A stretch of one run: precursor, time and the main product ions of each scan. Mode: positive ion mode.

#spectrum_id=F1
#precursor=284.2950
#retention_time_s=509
# mz intensity
1 102.0912 12
2 116.1097 6
3 144.1378 5
4 186.1857 5
5 284.2971 100

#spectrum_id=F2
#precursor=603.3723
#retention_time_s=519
# mz intensity
1 311.2981 21
2 312.2984 7
3 601.4352 4
4 603.3711 100

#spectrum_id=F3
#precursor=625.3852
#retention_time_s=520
# mz intensity
1 331.9520 1
2 351.9623 1
3 393.9727 3
4 413.9783 1
5 415.9708 2
6 455.9872 2
7 475.9951 2
8 477.9902 4
9 540.0071 11
10 541.0075 2
11 558.0151 4
12 559.0229 1
13 622.0287 100
14 623.0311 26
15 625.3869 1

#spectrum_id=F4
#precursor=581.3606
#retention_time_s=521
# mz intensity
1 311.2944 24
2 312.2963 4
3 581.3597 100

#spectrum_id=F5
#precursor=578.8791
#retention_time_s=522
# mz intensity
1 311.2924 100
2 519.2537 23

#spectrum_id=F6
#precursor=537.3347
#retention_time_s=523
# mz intensity
1 282.2797 3
2 311.2950 40
3 312.3011 10
4 497.2449 3
5 535.3164 7
6 537.3317 100

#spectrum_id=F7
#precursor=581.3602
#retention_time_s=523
# mz intensity
1 311.2957 13
2 312.2991 6
3 579.3325 4
4 581.3597 100

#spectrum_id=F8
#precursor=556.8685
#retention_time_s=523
# mz intensity
1 311.2962 100
2 312.3000 34

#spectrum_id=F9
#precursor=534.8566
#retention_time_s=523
# mz intensity
1 311.2969 100
2 312.2999 11

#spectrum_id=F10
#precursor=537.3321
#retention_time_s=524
# mz intensity
1 89.0581 3
2 311.2957 32
3 312.2995 5
4 535.3251 4
5 537.3328 100

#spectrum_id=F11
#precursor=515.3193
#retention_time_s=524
# mz intensity
1 311.2929 47
2 312.2961 11
3 513.3716 7
4 515.3209 100

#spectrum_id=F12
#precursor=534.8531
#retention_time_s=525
# mz intensity
1 311.2957 100
2 312.2965 13

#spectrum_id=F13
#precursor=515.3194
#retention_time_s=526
# mz intensity
1 311.2950 61
2 312.3019 13
3 513.3801 7
4 515.3185 100

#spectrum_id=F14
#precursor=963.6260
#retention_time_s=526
# mz intensity
1 311.2953 3
2 312.2997 3
3 963.6242 100

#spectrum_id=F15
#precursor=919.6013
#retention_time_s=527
# mz intensity
1 311.2940 2
2 312.2990 1
3 919.5948 100

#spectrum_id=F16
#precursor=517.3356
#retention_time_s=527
# mz intensity
1 311.2936 32
2 515.3158 16
3 515.8206 10
4 517.3347 100

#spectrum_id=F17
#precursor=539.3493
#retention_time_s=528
# mz intensity
1 311.2958 24
2 312.2992 11
3 537.3348 18
4 537.8338 7
5 539.3488 100

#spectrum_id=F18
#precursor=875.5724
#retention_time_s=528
# mz intensity
1 311.2981 2
2 312.3015 1
3 875.5704 100

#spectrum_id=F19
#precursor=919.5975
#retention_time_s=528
# mz intensity
1 311.2931 5
2 312.3015 2
3 919.5967 100

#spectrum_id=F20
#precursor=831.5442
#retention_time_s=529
# mz intensity
1 311.2946 2
2 312.3014 2
3 829.0455 1
4 831.5440 100

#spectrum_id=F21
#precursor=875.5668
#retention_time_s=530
# mz intensity
1 133.0908 1
2 311.2941 10
3 312.2973 4
4 875.5689 100

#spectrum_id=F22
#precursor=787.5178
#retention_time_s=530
# mz intensity
1 311.2946 1
2 312.2982 1
3 787.5184 100

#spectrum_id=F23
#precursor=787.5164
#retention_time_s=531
# mz intensity
1 311.2942 1
2 312.2976 1
3 787.5182 100

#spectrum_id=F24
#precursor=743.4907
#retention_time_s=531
# mz intensity
1 311.2917 1
2 603.5402 1
3 604.5413 1
4 605.5463 1
5 743.4908 100

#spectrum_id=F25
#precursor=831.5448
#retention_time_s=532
# mz intensity
1 133.0853 3
2 311.1807 2
3 311.2953 50
4 312.2980 8
5 313.3038 3
6 831.5429 100

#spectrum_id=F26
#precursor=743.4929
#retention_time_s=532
# mz intensity
1 603.5399 1
2 743.4912 100

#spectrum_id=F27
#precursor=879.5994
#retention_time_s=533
# mz intensity
1 311.2926 3
2 312.3010 2
3 875.5717 2
4 876.5630 3
5 877.5662 1
6 879.6022 100

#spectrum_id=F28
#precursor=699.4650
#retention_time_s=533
# mz intensity
1 184.0733 17
2 311.2983 2
3 384.3302 2
4 699.4661 100

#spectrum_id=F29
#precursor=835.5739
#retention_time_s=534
# mz intensity
1 311.2964 2
2 312.2974 2
3 831.5461 1
4 832.5531 3
5 833.5481 1
6 835.5754 100

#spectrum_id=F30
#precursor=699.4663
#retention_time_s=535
# mz intensity
1 184.0738 33
2 311.2938 10
3 401.3611 5
4 699.4667 100

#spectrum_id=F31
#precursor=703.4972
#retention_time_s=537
# mz intensity
1 184.0748 12
2 185.0763 1
3 311.2937 1
4 312.2963 1
5 384.3285 1
6 699.9734 1
7 700.4745 1
8 703.4974 100

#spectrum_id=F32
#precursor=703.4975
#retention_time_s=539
# mz intensity
1 184.0735 20
2 185.0795 1
3 312.2990 2
4 313.2969 2
5 699.4650 1
6 699.9784 3
7 700.4289 2
8 700.4757 3
9 701.4706 1
10 703.4968 100

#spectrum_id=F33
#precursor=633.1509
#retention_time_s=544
# mz intensity
1 167.0522 4
2 223.0638 13
3 224.0645 8
4 225.0624 6
5 227.0428 3
6 285.0102 5
7 286.0073 5
8 287.0067 8
9 299.0648 6
10 300.0634 6
11 301.0567 10
12 355.0690 11
13 356.0773 6
14 357.0681 18
15 358.0705 6
16 359.0288 3
17 361.0255 4
18 372.1088 4
19 373.1035 5
20 633.1511 100

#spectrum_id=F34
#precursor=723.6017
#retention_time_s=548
# mz intensity
1 579.5287 5
2 723.5974 100

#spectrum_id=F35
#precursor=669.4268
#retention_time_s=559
# mz intensity
1 341.1954 5
2 646.4383 6
3 646.9326 8
4 667.3997 19
5 669.4280 100

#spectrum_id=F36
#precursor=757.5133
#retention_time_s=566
# mz intensity
1 377.3200 4
2 755.4478 12
3 757.5195 100

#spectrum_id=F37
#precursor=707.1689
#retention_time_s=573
# mz intensity
1 91.0566 2
2 167.0545 2
3 184.0736 9
4 223.0670 9
5 224.0653 4
6 225.0427 5
7 227.0421 2
8 285.0116 5
9 287.0049 6
10 297.0818 2
11 298.0865 2
12 299.0630 12
13 300.0598 5
14 301.0616 10
15 343.0131 2
16 355.0724 13
17 356.0711 9
18 357.0716 19
19 358.0643 6
20 359.0275 7
21 360.0293 4
22 361.0251 6
23 362.0345 2
24 371.1038 5
25 373.0980 4
26 374.1044 2
27 375.0969 2
28 381.3882 2
29 431.0891 4
30 432.0853 2
31 563.5002 2
32 645.6229 2
33 707.1691 100

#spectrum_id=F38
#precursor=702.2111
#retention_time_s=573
# mz intensity
1 149.0446 10
2 167.0547 10
3 184.0743 15
4 223.0639 37
5 224.0663 10
6 225.0428 13
7 267.0031 4
8 281.0525 13
9 285.0099 28
10 286.0143 5
11 297.0829 12
12 298.0822 4
13 299.0618 47
14 300.0615 15
15 301.0585 7
16 341.0179 6
17 355.0701 100
18 356.0712 29
19 357.0735 12
20 359.0291 45
21 360.0291 13
22 361.0259 6
23 371.1016 25
24 372.1010 7
25 373.0883 6
26 384.3236 9
27 385.3303 4
28 401.3476 8
29 402.3581 5
30 429.0882 23
31 430.0922 7
32 431.0878 5
33 445.1204 7
34 447.1177 5
35 665.5989 5
36 699.4630 4

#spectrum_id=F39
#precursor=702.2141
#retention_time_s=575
# mz intensity
1 149.0456 10
2 167.0558 20
3 184.0745 41
4 185.0770 8
5 223.0649 58
6 224.0625 7
7 225.0450 26
8 281.0520 11
9 285.0086 31
10 287.0089 7
11 297.0848 7
12 299.0597 49
13 300.0643 18
14 301.0576 13
15 341.0185 10
16 355.0704 100
17 356.0711 40
18 357.0661 17
19 359.0289 50
20 360.0313 18
21 361.0237 11
22 371.1025 45
23 372.1024 14
24 373.0908 15
25 384.3237 29
26 385.3309 10
27 401.3503 16
28 402.3570 6
29 429.0876 25
30 430.0865 11
31 445.1212 8
32 446.1082 5
33 665.5729 6
34 665.5970 8
35 666.6136 5
36 698.9506 13

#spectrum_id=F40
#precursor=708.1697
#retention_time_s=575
# mz intensity
1 184.0773 11
2 300.0603 17
3 356.0684 9
4 357.0693 18
5 358.0699 22
6 361.0262 10
7 708.1693 100

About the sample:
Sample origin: Leptospira
Instrument: maXis
Sample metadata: medium: minimal medium; strain: Paris; method: C18 LC-MS/MS positive mode, maXis
Study: Leptospira-media-test
Tags: Leptospira media
